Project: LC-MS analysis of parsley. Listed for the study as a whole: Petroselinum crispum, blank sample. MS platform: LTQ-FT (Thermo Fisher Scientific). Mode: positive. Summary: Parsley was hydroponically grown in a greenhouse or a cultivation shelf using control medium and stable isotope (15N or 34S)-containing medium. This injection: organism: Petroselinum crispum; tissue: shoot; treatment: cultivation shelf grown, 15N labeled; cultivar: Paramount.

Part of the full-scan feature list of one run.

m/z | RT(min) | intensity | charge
522.2181 | 40.04 | 5.8e4 | 1
757.2193 | 40.13 | 3.9e4 | 1
441.2330 | 40.13 | 3.8e4 | 1
482.2596 | 40.16 | 7.2e4 | 1
614.3468 | 40.16 | 5.1e4 | -
552.9220 | 40.19 | 4.6e4 | -
691.1383 | 40.19 | 4.1e4 | -
345.1544 | 40.22 | 4.1e4 | -
552.9131 | 40.22 | 4.1e4 | -
535.1083 | 40.22 | 4.0e4 | 1
380.1915 | 40.22 | 3.7e4 | 1
861.4334 | 40.22 | 3.4e4 | 1
447.1133 | 40.27 | 3.7e4 | 1
432.1864 | 40.27 | 3.6e4 | 1
646.2920 | 40.36 | 4.0e4 | -
707.2315 | 40.40 | 4.9e4 | 1
305.1230 | 40.46 | 9.6e4 | 1
450.1970 | 40.49 | 8.3e4 | 1
631.2596 | 40.49 | 5.8e4 | 1
614.3353 | 40.49 | 5.3e4 | -
575.3025 | 40.49 | 4.1e4 | 2
465.2330 | 40.52 | 7.2e4 | 1
451.1810 | 40.52 | 3.7e4 | 1
395.0972 | 40.55 | 6.3e4 | 1
663.2902 | 40.55 | 4.0e4 | 1
368.1914 | 40.55 | 3.7e4 | -
571.1869 | 40.61 | 1.1e5 | 1
341.0996 | 40.61 | 6.2e4 | -
813.1390 | 40.61 | 4.5e4 | 1
614.3593 | 40.64 | 5.7e4 | -
552.9256 | 40.64 | 4.9e4 | -
497.1137 | 40.64 | 4.4e4 | 1
361.0895 | 40.64 | 4.1e4 | -
669.2967 | 40.64 | 3.8e4 | 1
502.6585 | 40.64 | 3.6e4 | -
553.1767 | 40.64 | 3.5e4 | 1
456.2440 | 40.67 | 7.4e4 | 1
614.3280 | 40.70 | 5.4e4 | -
691.1221 | 40.70 | 4.7e4 | -
552.9010 | 40.70 | 4.6e4 | -
389.2169 | 40.70 | 4.5e4 | 1
607.2024 | 40.73 | 6.4e4 | 1
395.0973 | 40.73 | 4.5e4 | -
393.1755 | 40.80 | 4.1e4 | 1
614.3519 | 40.80 | 3.6e4 | -
614.3378 | 40.83 | 4.4e4 | -
843.2190 | 40.86 | 4.1e4 | 1
339.1072 | 40.86 | 3.5e4 | -
517.2279 | 40.89 | 7.8e4 | 1
465.2331 | 40.98 | 7.0e4 | 1
609.2756 | 40.98 | 5.3e4 | 1
552.8818 | 40.98 | 4.6e4 | -
495.1837 | 41.01 | 6.3e4 | 1
323.2064 | 41.01 | 6.1e4 | -
472.2752 | 41.01 | 4.1e4 | 1
480.2438 | 41.04 | 6.2e4 | 1
495.1497 | 41.07 | 6.1e4 | 1
458.2233 | 41.10 | 9.6e4 | 1
339.0921 | 41.10 | 8.7e4 | 1
441.1966 | 41.10 | 8.5e4 | 1
385.1857 | 41.10 | 5.6e4 | 1
881.3861 | 41.10 | 5.0e4 | 1
425.1443 | 41.10 | 3.9e4 | 1
339.1074 | 41.14 | 6.3e4 | -
432.1500 | 41.17 | 4.0e4 | -
415.1234 | 41.20 | 4.5e4 | -
614.3351 | 41.20 | 4.2e4 | -
691.1274 | 41.20 | 3.6e4 | -
373.1129 | 41.27 | 7.2e4 | 1
614.3047 | 41.27 | 4.8e4 | -
363.1802 | 41.27 | 4.1e4 | 1
691.0893 | 41.27 | 4.1e4 | -
525.2332 | 41.27 | 3.6e4 | 1
542.2596 | 41.30 | 3.7e4 | 1
552.8944 | 41.34 | 4.4e4 | -
691.1140 | 41.34 | 4.1e4 | -
681.1664 | 41.37 | 1.3e5 | 1
553.2492 | 41.37 | 1.2e5 | 1
570.2755 | 41.37 | 3.8e4 | 1
507.2074 | 41.40 | 4.0e4 | 1
611.1610 | 41.43 | 8.5e4 | 1
511.1708 | 41.46 | 4.3e4 | 1
614.3131 | 41.50 | 4.4e4 | -
691.1023 | 41.50 | 4.0e4 | -
551.2335 | 41.50 | 3.9e4 | 1
552.8837 | 41.50 | 3.8e4 | -
467.2487 | 41.56 | 6.0e4 | 1
465.2330 | 41.56 | 5.9e4 | 1
482.2596 | 41.56 | 5.4e4 | 1
609.2756 | 41.56 | 4.5e4 | 1
547.2386 | 41.63 | 5.7e4 | 1
552.9002 | 41.63 | 4.3e4 | -
691.1247 | 41.63 | 4.1e4 | -
685.4007 | 41.63 | 3.6e4 | 1
542.2444 | 41.69 | 9.2e4 | 1
691.1633 | 41.69 | 4.3e4 | -
803.2864 | 41.69 | 3.9e4 | 1
309.1332 | 41.69 | 3.8e4 | -
659.2911 | 41.73 | 5.0e4 | 1
425.1442 | 41.73 | 3.7e4 | -
345.1372 | 41.73 | 3.6e4 | -
325.1128 | 41.76 | 3.9e4 | -
691.1424 | 41.79 | 6.3e4 | -
502.6537 | 41.79 | 4.2e4 | -
789.8720 | 41.79 | 3.6e4 | -
781.3497 | 41.82 | 7.3e4 | 1
323.2065 | 41.82 | 6.1e4 | -
502.6440 | 41.82 | 3.4e4 | -
472.2753 | 41.85 | 4.4e4 | -
349.0893 | 41.85 | 4.0e4 | -
843.7185 | 41.85 | 3.6e4 | 2
327.1074 | 41.87 | 1.2e5 | 1
436.2177 | 41.87 | 1.1e5 | 1
670.2343 | 41.87 | 9.7e4 | 1
762.3183 | 41.87 | 8.6e4 | 1
711.1771 | 41.87 | 7.5e4 | 1
614.3468 | 41.87 | 6.6e4 | -
365.0633 | 41.87 | 6.0e4 | 1
325.1129 | 41.87 | 5.7e4 | -
608.2190 | 41.87 | 5.6e4 | 1
419.1911 | 41.87 | 5.3e4 | -
677.1661 | 41.87 | 4.5e4 | 1
551.2125 | 41.87 | 4.2e4 | 1
581.2443 | 41.87 | 4.2e4 | 1
680.1674 | 41.87 | 3.7e4 | 2
745.2917 | 41.90 | 7.0e4 | 1
552.9074 | 41.90 | 5.4e4 | -
372.1652 | 41.90 | 4.8e4 | -
870.1668 | 41.90 | 3.9e4 | -
706.1197 | 41.90 | 3.7e4 | -
707.1276 | 41.93 | 6.9e4 | 1
614.3371 | 41.93 | 5.7e4 | -
489.1604 | 41.93 | 5.0e4 | -
691.1304 | 41.93 | 4.8e4 | -
445.1340 | 41.93 | 4.1e4 | 1
502.6335 | 41.96 | 3.5e4 | -
519.1859 | 41.96 | 3.5e4 | 1
552.8983 | 42.03 | 5.3e4 | -
691.1171 | 42.03 | 5.2e4 | -
609.1454 | 42.06 | 9.3e4 | 1
614.3548 | 42.06 | 3.6e4 | -
430.1344 | 42.09 | 7.5e4 | 1
535.2752 | 42.09 | 7.3e4 | 1
843.2185 | 42.09 | 5.4e4 | -
413.1078 | 42.12 | 1.3e5 | 1
611.1424 | 42.21 | 6.0e4 | 1
443.1913 | 42.21 | 5.4e4 | 1
552.9117 | 42.21 | 4.6e4 | 3
899.2464 | 42.24 | 3.9e4 | 1
482.2597 | 42.24 | 3.7e4 | 1
549.2908 | 42.27 | 6.0e4 | 1
339.1074 | 42.27 | 4.4e4 | 1
522.2909 | 42.27 | 4.3e4 | 1
614.3556 | 42.27 | 3.6e4 | -
385.1858 | 42.27 | 3.5e4 | 1
657.2699 | 42.34 | 8.5e4 | 1
614.3653 | 42.34 | 4.0e4 | -
552.9291 | 42.34 | 3.4e4 | -
727.2083 | 42.38 | 1.1e5 | 1
585.2392 | 42.38 | 5.6e4 | -
691.1158 | 42.41 | 3.7e4 | -
342.2122 | 42.44 | 3.4e4 | -
370.2435 | 42.47 | 5.7e4 | 1
455.2488 | 42.50 | 1.0e5 | 1
549.2410 | 42.50 | 5.0e4 | 1
513.2546 | 42.53 | 5.4e4 | 1
480.2441 | 42.56 | 3.7e4 | 1
691.1839 | 42.62 | 7.1e4 | 1
755.1995 | 42.62 | 4.3e4 | 1
1271.3836 | 42.67 | 6.3e4 | 1
395.1913 | 42.67 | 4.4e4 | -
641.2151 | 42.69 | 1.1e5 | 2
614.3666 | 42.69 | 8.8e4 | -
552.9365 | 42.69 | 7.7e4 | -
502.6704 | 42.69 | 5.3e4 | -
789.8933 | 42.69 | 4.6e4 | -
1382.2764 | 42.69 | 3.4e4 | -
1281.4240 | 42.71 | 1.2e5 | 1
552.9271 | 42.71 | 7.5e4 | -
502.6622 | 42.71 | 4.6e4 | -
475.2173 | 42.71 | 3.5e4 | -
1382.2541 | 42.71 | 3.5e4 | -
614.3771 | 42.76 | 6.2e4 | -
691.1720 | 42.76 | 5.6e4 | -
369.1182 | 42.76 | 4.4e4 | -
611.1615 | 42.79 | 1.0e5 | 1
411.1289 | 42.79 | 6.8e4 | 1
614.3905 | 42.79 | 5.4e4 | -
311.1278 | 42.81 | 8.0e4 | 1
629.1486 | 42.81 | 5.3e4 | -
393.1182 | 42.81 | 5.1e4 | -
1093.3784 | 42.84 | 5.5e4 | 1
307.1024 | 42.84 | 5.1e4 | -
341.1384 | 42.86 | 6.2e4 | 1
552.9252 | 42.86 | 6.0e4 | -
538.2287 | 42.88 | 1.1e5 | 1
472.1534 | 42.88 | 5.7e4 | 1
699.2806 | 42.88 | 4.4e4 | 1
831.3237 | 42.88 | 4.2e4 | 1
323.1279 | 42.88 | 3.9e4 | 1
691.1192 | 42.91 | 7.0e4 | -
552.8980 | 42.91 | 6.7e4 | -
861.4347 | 42.91 | 4.8e4 | -
502.6353 | 42.91 | 4.1e4 | -
614.3343 | 42.93 | 8.1e4 | -
1161.3823 | 42.93 | 7.2e4 | 1
614.3475 | 42.93 | 7.0e4 | -
502.6429 | 42.95 | 4.6e4 | -
307.1023 | 42.95 | 4.3e4 | -
552.9175 | 42.98 | 6.6e4 | -
502.6549 | 42.98 | 4.4e4 | -
441.2333 | 42.98 | 4.3e4 | -
789.8768 | 42.98 | 4.1e4 | -
691.1491 | 43.00 | 5.5e4 | -
614.3444 | 43.02 | 7.3e4 | -
307.1024 | 43.02 | 4.6e4 | -
502.6472 | 43.02 | 4.6e4 | -
657.2703 | 43.02 | 4.4e4 | 1
789.8641 | 43.02 | 3.6e4 | -
697.2430 | 43.02 | 3.6e4 | 1
488.1767 | 43.05 | 7.2e4 | 1
614.3683 | 43.05 | 5.7e4 | -
771.4016 | 43.07 | 3.8e4 | -
513.2545 | 43.10 | 5.0e4 | 1
585.2392 | 43.15 | 4.1e4 | 1
697.1977 | 43.36 | 1.2e5 | 1
614.3328 | 43.36 | 5.0e4 | -
552.9011 | 43.36 | 4.2e4 | -
753.1827 | 43.36 | 3.4e4 | 1
475.2175 | 43.41 | 6.2e4 | 1
415.1598 | 43.44 | 5.8e4 | -
965.5148 | 43.44 | 4.5e4 | 1
552.9091 | 43.46 | 6.7e4 | -
482.7620 | 43.46 | 5.6e4 | -
467.2488 | 43.46 | 4.6e4 | 1
339.1074 | 43.52 | 4.2e4 | -
571.2598 | 43.52 | 3.7e4 | -
499.1811 | 43.55 | 1.1e5 | 1
371.2065 | 43.55 | 8.0e4 | -
713.2297 | 43.55 | 6.2e4 | 1
374.1446 | 43.57 | 1.0e5 | 1
434.2020 | 43.57 | 3.6e4 | -
705.1825 | 43.60 | 5.5e4 | 1
691.1398 | 43.60 | 4.8e4 | -
552.9146 | 43.63 | 5.0e4 | -
385.1495 | 43.65 | 4.2e4 | -
1083.2923 | 43.68 | 1.1e5 | 1
734.2298 | 43.68 | 6.3e4 | -
503.1913 | 43.70 | 6.0e4 | 1
1069.3126 | 43.70 | 5.7e4 | 1
691.1500 | 43.70 | 4.5e4 | -
765.2376 | 43.72 | 4.8e4 | 1
552.9228 | 43.72 | 4.3e4 | -
685.4011 | 43.75 | 3.7e4 | -
519.1922 | 43.88 | 5.9e4 | 1
614.3648 | 43.88 | 4.0e4 | -
552.9298 | 43.88 | 3.6e4 | -
423.1287 | 43.90 | 7.5e4 | 1
611.2339 | 43.90 | 6.9e4 | 1
611.1610 | 43.90 | 4.8e4 | 1
539.3427 | 43.90 | 4.3e4 | 1
552.8984 | 43.93 | 4.4e4 | -
705.3601 | 43.96 | 5.5e4 | 2
757.1980 | 43.96 | 4.3e4 | 1
704.8614 | 43.96 | 3.5e4 | -
552.9065 | 43.99 | 4.3e4 | -
1071.3202 | 43.99 | 3.4e4 | 1
614.3331 | 44.02 | 4.9e4 | -
691.1252 | 44.02 | 4.4e4 | -
513.2542 | 44.02 | 4.0e4 | 1
699.2651 | 44.05 | 8.6e4 | 1
715.2759 | 44.05 | 6.4e4 | 1
777.2367 | 44.05 | 5.8e4 | 1
695.2229 | 44.08 | 1.2e5 | 1
715.1490 | 44.08 | 5.9e4 | 1
614.3512 | 44.08 | 5.2e4 | -
552.9177 | 44.08 | 4.5e4 | -
479.1033 | 44.11 | 5.6e4 | 1
515.1245 | 44.11 | 5.1e4 | 1
571.2600 | 44.11 | 4.0e4 | 1
699.1750 | 44.14 | 3.8e4 | -
787.2923 | 44.17 | 7.3e4 | 1
614.3585 | 44.17 | 4.6e4 | -
691.1473 | 44.17 | 4.5e4 | -
633.2393 | 44.20 | 8.8e4 | 1
401.1807 | 44.20 | 8.3e4 | 1
436.2178 | 44.20 | 7.1e4 | 1
429.1392 | 44.20 | 5.6e4 | 1
478.1556 | 44.20 | 4.8e4 | 1
739.2040 | 44.26 | 5.3e4 | 1
363.1650 | 44.29 | 3.5e4 | -
614.3389 | 44.35 | 6.0e4 | -
482.2232 | 44.35 | 4.6e4 | -
552.9040 | 44.35 | 3.9e4 | -
389.1807 | 44.39 | 3.9e4 | 1
552.8807 | 44.42 | 4.6e4 | -
691.0959 | 44.42 | 4.3e4 | -
614.3065 | 44.45 | 4.2e4 | -
550.3225 | 44.48 | 6.2e4 | 1
691.1111 | 44.48 | 4.8e4 | -
699.3800 | 44.48 | 4.2e4 | 1
637.1405 | 44.48 | 3.4e4 | 1
687.2809 | 44.51 | 5.3e4 | 1
787.2920 | 44.51 | 4.8e4 | -
777.2371 | 44.55 | 6.7e4 | 1
367.1598 | 44.55 | 3.7e4 | -
511.1449 | 44.58 | 5.7e4 | 1
771.4018 | 44.58 | 3.7e4 | 1
465.2331 | 44.61 | 9.3e4 | 1
685.4012 | 44.64 | 5.7e4 | 1
691.1156 | 44.64 | 4.7e4 | -
414.2334 | 44.69 | 7.0e4 | 1
567.1711 | 44.72 | 7.8e4 | 1
271.0601 | 44.72 | 7.0e4 | -
847.2303 | 44.75 | 9.5e4 | 1
409.1494 | 44.75 | 7.2e4 | -
552.8880 | 44.75 | 5.1e4 | -
826.3340 | 44.75 | 4.0e4 | -
699.2808 | 44.78 | 7.7e4 | 1
552.8789 | 44.78 | 5.6e4 | -
691.0975 | 44.78 | 5.2e4 | -
701.3959 | 44.78 | 4.0e4 | 1
508.0528 | 44.78 | 3.8e4 | -
502.6178 | 44.78 | 3.7e4 | -
857.3026 | 44.81 | 1.1e5 | 1
879.1269 | 44.85 | 4.0e4 | 1
849.1681 | 44.85 | 4.0e4 | 1
458.1658 | 44.88 | 8.7e4 | 1
681.2242 | 44.88 | 7.7e4 | 1
377.0868 | 44.88 | 7.4e4 | 1
451.0639 | 44.88 | 6.6e4 | -
479.1033 | 44.88 | 6.0e4 | 1
614.3446 | 44.88 | 5.7e4 | -
508.0543 | 44.88 | 4.9e4 | -
395.0972 | 44.88 | 4.8e4 | 1
290.0869 | 44.88 | 4.3e4 | -
538.1409 | 44.88 | 4.0e4 | -
249.0606 | 44.91 | 1.1e5 | -
289.0914 | 44.91 | 7.9e4 | -
1237.3106 | 44.91 | 5.3e4 | 1
515.1247 | 44.91 | 3.6e4 | -
1073.2635 | 44.91 | 3.5e4 | -
901.2818 | 44.94 | 1.0e5 | -
937.1691 | 44.94 | 6.2e4 | -
907.2098 | 44.94 | 5.3e4 | -
249.0593 | 44.94 | 4.8e4 | -
231.0500 | 44.94 | 4.2e4 | -
552.9033 | 44.97 | 1.2e5 | -
691.1267 | 44.97 | 1.1e5 | -
903.3143 | 44.97 | 1.0e5 | 1
1295.3521 | 44.97 | 9.5e4 | 1
967.4217 | 44.97 | 9.2e4 | -
1120.6096 | 44.97 | 8.1e4 | -
748.6431 | 44.97 | 7.1e4 | -
789.8565 | 44.97 | 6.8e4 | -
1382.2082 | 44.97 | 5.8e4 | -
532.2028 | 44.97 | 5.3e4 | -
839.1623 | 44.97 | 4.9e4 | -
425.3130 | 44.97 | 4.8e4 | -
1125.8719 | 44.97 | 4.8e4 | -
921.4914 | 44.97 | 4.3e4 | -
460.7531 | 44.97 | 4.1e4 | -
966.1222 | 44.97 | 3.8e4 | -
671.9628 | 44.97 | 3.8e4 | -
559.4497 | 44.97 | 3.6e4 | -
502.6406 | 45.01 | 8.2e4 | -
573.1664 | 45.01 | 8.1e4 | 1
612.6464 | 45.01 | 6.5e4 | -
394.9363 | 45.01 | 5.8e4 | -
1105.7809 | 45.01 | 5.6e4 | -
739.2661 | 45.01 | 5.5e4 | 1
1105.3990 | 45.01 | 4.7e4 | 1
518.0901 | 45.01 | 4.5e4 | -
368.6058 | 45.01 | 4.1e4 | -
537.1452 | 45.01 | 4.0e4 | -
560.7582 | 45.01 | 3.4e4 | -
941.2480 | 45.04 | 1.1e5 | 1
1189.3470 | 45.04 | 7.2e4 | 1
610.5661 | 45.04 | 4.4e4 | -
1343.8771 | 45.04 | 3.9e4 | -
394.9278 | 45.04 | 3.9e4 | -
1353.9978 | 45.04 | 3.8e4 | -
1348.9159 | 45.04 | 3.8e4 | -
519.5873 | 45.04 | 3.8e4 | -
902.2842 | 45.04 | 3.5e4 | -
995.2110 | 45.07 | 1.1e5 | -
962.2445 | 45.07 | 1.0e5 | -
691.1129 | 45.07 | 9.9e4 | -
614.3237 | 45.07 | 9.1e4 | -
271.0812 | 45.07 | 8.6e4 | -
936.1637 | 45.07 | 5.6e4 | -
532.2031 | 45.07 | 5.2e4 | -
861.2520 | 45.07 | 5.2e4 | 1
502.6317 | 45.07 | 4.9e4 | -
921.2079 | 45.07 | 4.5e4 | -
1105.7579 | 45.07 | 4.3e4 | -
488.1659 | 45.07 | 4.3e4 | -
1370.4222 | 45.07 | 4.0e4 | 1
771.4026 | 45.07 | 3.7e4 | -
797.2512 | 45.07 | 3.6e4 | -
